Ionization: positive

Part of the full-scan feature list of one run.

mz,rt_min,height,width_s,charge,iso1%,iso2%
742.354,54.48,8.8e3,14,-,-,-
780.562,54.51,1.4e4,20,-,-,-
1148.328,54.51,1.2e4,12,-,-,-
703.213,54.51,1.2e4,17,-,-,-
608.267,54.51,8.1e3,27,-,-,-
772.506,54.54,2.7e4,30,-,-,-
282.279,54.54,1.8e4,14,-,-,-
866.600,54.54,1.8e4,28,1,69,-
766.566,54.54,1.4e4,30,-,-,-
1184.674,54.54,1.2e4,27,2,156,-
771.464,54.54,9.1e3,30,-,-,-
726.408,54.54,7.0e3,14,-,-,-
766.581,54.57,6.2e3,27,-,-,-
1357.795,54.60,2.8e4,25,1,91,-
716.567,54.60,2.7e4,23,1,42,-
772.469,54.60,8.2e3,14,-,-,-
309.991,54.60,5.7e3,16,-,-,-
766.509,54.63,2.6e4,28,1,49,-
188.020,54.63,2.5e4,14,-,-,-
771.487,54.63,1.2e4,22,-,-,-
359.751,54.63,1.2e4,18,-,-,-
1220.345,54.63,1.0e4,35,-,-,-
1121.640,54.63,8.4e3,22,-,-,-
380.027,54.66,2.6e4,14,-,-,-
539.624,54.66,1.5e4,62,-,-,-
1043.655,54.66,1.3e4,13,-,-,-
1073.310,54.66,8.8e3,21,-,-,-
363.188,54.66,7.8e3,13,-,-,-
223.558,54.69,1.1e4,21,-,-,-
1000.285,54.69,1.0e4,44,-,-,-
266.232,54.72,1.6e4,7,-,-,-
787.476,54.72,1.6e4,27,-,-,-
1083.688,54.72,1.3e4,82,1,87,-
188.021,54.72,1.1e4,18,-,-,-
1222.345,54.72,1.0e4,25,-,-,-
1123.825,54.72,7.1e3,35,-,-,-
767.584,54.72,5.0e3,9,-,-,-
495.114,54.75,2.8e4,18,-,-,-
383.267,54.75,5.9e3,11,-,-,-
189.017,54.78,1.6e4,38,-,-,-
